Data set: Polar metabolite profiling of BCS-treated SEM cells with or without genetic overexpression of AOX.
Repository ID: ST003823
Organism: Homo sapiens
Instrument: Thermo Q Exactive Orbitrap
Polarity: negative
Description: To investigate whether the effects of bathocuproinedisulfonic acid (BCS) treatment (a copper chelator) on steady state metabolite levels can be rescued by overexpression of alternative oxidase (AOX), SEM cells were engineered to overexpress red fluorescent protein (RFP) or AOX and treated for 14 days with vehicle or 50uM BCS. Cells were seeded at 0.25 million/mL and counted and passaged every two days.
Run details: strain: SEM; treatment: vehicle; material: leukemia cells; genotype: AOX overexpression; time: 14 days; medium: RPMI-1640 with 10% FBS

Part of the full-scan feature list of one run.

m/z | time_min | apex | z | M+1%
138.986 | 7.81 | 6.8e5 | - | -
365.993 | 7.81 | 6.1e5 | 1 | 13
112.988 | 7.81 | 4.6e5 | - | -
229.986 | 7.81 | 4.1e5 | - | -
362.993 | 7.81 | 2.3e5 | - | -
274.000 | 7.81 | 2.0e5 | - | -
350.975 | 7.81 | 1.8e5 | - | -
260.992 | 7.81 | 1.7e5 | - | -
586.992 | 7.81 | 1.2e5 | - | -
235.170 | 7.81 | 1.2e5 | - | -
276.987 | 7.81 | 1.1e5 | - | -
197.996 | 7.81 | 1.1e5 | - | -
416.947 | 7.81 | 9.1e4 | - | -
228.012 | 7.81 | 9.0e4 | - | -
197.994 | 7.81 | 8.2e4 | - | -
625.952 | 7.81 | 7.4e4 | - | -
144.030 | 7.81 | 7.2e4 | - | -
271.949 | 7.81 | 6.4e4 | - | -
584.976 | 7.81 | 6.1e4 | - | -
173.118 | 7.81 | 5.4e4 | - | -
402.061 | 7.81 | 5.2e4 | - | -
270.946 | 7.84 | 1.0e6 | - | -
272.944 | 7.84 | 1.0e6 | 1 | 8
115.076 | 7.84 | 8.9e5 | - | -
179.056 | 7.84 | 1.1e5 | - | -
197.977 | 7.84 | 9.9e4 | - | -
243.051 | 7.84 | 9.1e4 | - | -
200.986 | 7.84 | 8.1e4 | - | -
219.015 | 7.84 | 5.6e4 | - | -
143.108 | 7.86 | 1.2e6 | - | -
171.139 | 7.86 | 6.0e5 | 1 | 10
223.028 | 7.86 | 2.4e5 | - | -
92.022 | 7.86 | 1.4e5 | - | -
78.919 | 7.86 | 1.1e5 | - | -
80.917 | 7.86 | 1.1e5 | - | -
166.040 | 7.86 | 9.2e4 | - | -
123.902 | 7.86 | 7.2e4 | - | -
578.931 | 7.86 | 6.5e4 | 1 | 24
136.017 | 7.86 | 6.0e4 | - | -
313.004 | 7.86 | 5.9e4 | - | -
234.158 | 7.86 | 5.6e4 | - | -
331.048 | 7.86 | 5.6e4 | - | -
307.213 | 7.86 | 5.4e4 | - | -
240.060 | 7.86 | 5.2e4 | - | -
130.015 | 7.89 | 7.8e5 | 1 | 7
295.885 | 7.89 | 1.1e5 | - | -
172.958 | 7.89 | 1.0e5 | - | -
197.979 | 7.89 | 9.2e4 | - | -
191.039 | 7.89 | 8.9e4 | - | -
93.001 | 7.89 | 8.7e4 | - | -
88.988 | 7.89 | 8.5e4 | - | -
253.093 | 7.89 | 8.5e4 | - | -
86.025 | 7.89 | 7.1e4 | - | -
118.030 | 7.89 | 6.3e4 | - | -
433.080 | 7.89 | 5.4e4 | - | -
351.074 | 7.91 | 1.1e5 | - | -
115.076 | 7.92 | 7.7e5 | - | -
80.965 | 7.92 | 5.7e5 | - | -
76.970 | 7.92 | 2.9e5 | - | -
95.980 | 7.92 | 1.6e5 | - | -
379.069 | 7.92 | 1.3e5 | - | -
297.883 | 7.92 | 8.6e4 | - | -
477.069 | 7.92 | 7.6e4 | - | -
247.994 | 7.94 | 5.8e4 | - | -
112.988 | 7.94 | 5.7e5 | - | -
96.009 | 7.97 | 6.1e4 | - | -
87.009 | 7.99 | 7.8e5 | - | -
111.020 | 7.99 | 2.6e5 | - | -
377.053 | 7.99 | 9.9e4 | - | -
344.977 | 7.99 | 7.2e4 | - | -
288.055 | 7.99 | 6.4e4 | - | -
299.044 | 7.99 | 6.3e4 | - | -
102.056 | 7.99 | 6.1e4 | - | -
175.013 | 7.99 | 5.8e4 | - | -
220.147 | 7.99 | 5.2e4 | - | -
381.049 | 8.02 | 1.2e6 | - | -
287.052 | 8.02 | 7.3e5 | - | -
380.052 | 8.02 | 3.5e5 | - | -
378.049 | 8.02 | 3.1e5 | - | -
160.991 | 8.02 | 1.0e5 | - | -
133.087 | 8.02 | 7.6e4 | - | -
172.025 | 8.02 | 6.6e4 | - | -
421.043 | 8.02 | 5.4e4 | - | -
71.014 | 8.04 | 3.6e5 | - | -
364.041 | 8.04 | 2.7e5 | - | -
362.054 | 8.04 | 1.9e5 | - | -
315.033 | 8.04 | 1.8e5 | - | -
382.051 | 8.04 | 1.3e5 | - | -
200.020 | 8.04 | 9.6e4 | - | -
379.033 | 8.04 | 7.8e4 | - | -
459.025 | 8.04 | 6.9e4 | - | -
395.064 | 8.04 | 6.2e4 | - | -
361.058 | 8.04 | 5.8e4 | - | -
349.014 | 8.06 | 4.1e5 | 1 | 14
258.023 | 8.06 | 9.6e4 | - | -
393.049 | 8.06 | 9.2e4 | - | -
362.041 | 8.07 | 5.3e5 | - | -
291.053 | 8.07 | 2.6e5 | - | -
220.983 | 8.07 | 2.5e5 | - | -
353.036 | 8.07 | 1.8e5 | - | -
305.024 | 8.07 | 1.8e5 | 1 | 20
331.053 | 8.07 | 1.5e5 | - | -
446.990 | 8.07 | 1.2e5 | - | -
345.027 | 8.07 | 1.2e5 | - | -
189.021 | 8.07 | 1.1e5 | - | -
157.037 | 8.07 | 1.1e5 | - | -
257.041 | 8.07 | 1.1e5 | - | -
395.044 | 8.07 | 1.1e5 | - | -
222.981 | 8.07 | 7.7e4 | - | -
290.057 | 8.07 | 6.8e4 | - | -
266.998 | 8.09 | 1.7e5 | 1 | 22
167.021 | 8.09 | 4.7e5 | - | -
163.017 | 8.09 | 3.9e5 | - | -
365.054 | 8.09 | 3.7e5 | - | -
337.047 | 8.09 | 3.7e5 | - | -
195.051 | 8.09 | 3.3e5 | - | -
369.013 | 8.09 | 3.0e5 | - | -
195.811 | 8.09 | 2.5e5 | - | -
377.034 | 8.09 | 1.7e5 | - | -
163.016 | 8.09 | 1.6e5 | - | -
365.013 | 8.09 | 1.1e5 | - | -
359.048 | 8.09 | 8.9e4 | - | -
394.009 | 8.09 | 7.7e4 | - | -
163.077 | 8.09 | 5.9e4 | - | -
294.008 | 8.09 | 5.7e4 | - | -
349.039 | 8.11 | 7.3e5 | 1 | 20
367.069 | 8.11 | 1.8e5 | - | -
421.074 | 8.11 | 5.2e4 | - | -
211.001 | 8.12 | 5.6e5 | - | -
104.007 | 8.12 | 4.5e5 | - | -
373.062 | 8.12 | 3.2e5 | - | -
143.035 | 8.12 | 1.0e5 | - | -
374.113 | 8.12 | 8.4e4 | - | -
183.007 | 8.12 | 7.9e4 | - | -
431.031 | 8.12 | 6.8e4 | - | -
381.989 | 8.12 | 6.4e4 | - | -
135.024 | 8.14 | 2.7e5 | - | -
173.082 | 8.14 | 1.6e5 | - | -
357.057 | 8.14 | 1.6e5 | - | -
226.018 | 8.14 | 1.4e5 | - | -
134.986 | 8.14 | 1.3e5 | - | -
351.056 | 8.14 | 8.7e4 | - | -
535.052 | 8.14 | 8.5e4 | - | -
333.019 | 8.14 | 6.8e4 | - | -
277.943 | 8.14 | 6.6e4 | - | -
326.073 | 8.14 | 5.8e4 | - | -
340.078 | 8.14 | 5.6e4 | - | -
561.989 | 8.14 | 5.5e4 | - | -
371.028 | 8.14 | 5.2e4 | - | -
364.991 | 8.16 | 1.2e6 | - | -
257.981 | 8.16 | 1.1e6 | 1 | 13
362.993 | 8.16 | 3.7e5 | 1 | 18
275.013 | 8.16 | 2.0e5 | - | -
260.992 | 8.16 | 1.5e5 | - | -
426.938 | 8.16 | 9.4e4 | - | -
274.000 | 8.16 | 9.1e4 | - | -
276.987 | 8.16 | 8.0e4 | - | -
350.976 | 8.16 | 6.3e4 | - | -
336.062 | 8.17 | 1.1e6 | - | -
75.009 | 8.17 | 1.0e6 | - | -
213.982 | 8.17 | 6.2e5 | - | -
339.075 | 8.17 | 5.3e5 | - | -
263.058 | 8.17 | 5.2e5 | - | -
281.057 | 8.17 | 4.6e5 | - | -
163.031 | 8.17 | 4.2e5 | - | -
341.018 | 8.17 | 4.1e5 | 1 | 7
357.068 | 8.17 | 3.4e5 | - | -
380.986 | 8.17 | 3.3e5 | - | -
299.062 | 8.17 | 2.8e5 | - | -
329.073 | 8.17 | 2.7e5 | - | -
321.045 | 8.17 | 2.0e5 | - | -
313.023 | 8.17 | 1.8e5 | - | -
199.805 | 8.17 | 1.7e5 | - | -
163.034 | 8.17 | 1.7e5 | - | -
105.008 | 8.17 | 1.3e5 | - | -
383.064 | 8.17 | 1.1e5 | - | -
353.089 | 8.17 | 1.1e5 | - | -
132.868 | 8.17 | 1.1e5 | - | -
116.983 | 8.17 | 1.0e5 | - | -
338.078 | 8.17 | 1.0e5 | - | -
161.026 | 8.17 | 9.0e4 | - | -
354.068 | 8.17 | 7.9e4 | - | -
325.058 | 8.17 | 6.0e4 | - | -
418.996 | 8.17 | 5.4e4 | - | -
507.011 | 8.19 | 6.3e4 | - | -
112.988 | 8.19 | 9.9e5 | - | -
177.040 | 8.19 | 5.6e5 | - | -
71.014 | 8.19 | 5.1e5 | - | -
167.045 | 8.19 | 2.3e5 | - | -
342.980 | 8.19 | 2.0e5 | - | -
271.067 | 8.19 | 1.5e5 | - | -
262.062 | 8.19 | 1.4e5 | - | -
364.057 | 8.19 | 1.3e5 | - | -
269.014 | 8.19 | 9.8e4 | - | -
293.069 | 8.19 | 9.8e4 | - | -
310.050 | 8.19 | 8.4e4 | - | -
438.968 | 8.19 | 8.3e4 | - | -
185.987 | 8.19 | 8.0e4 | - | -
321.064 | 8.19 | 7.5e4 | - | -
264.061 | 8.19 | 6.8e4 | - | -
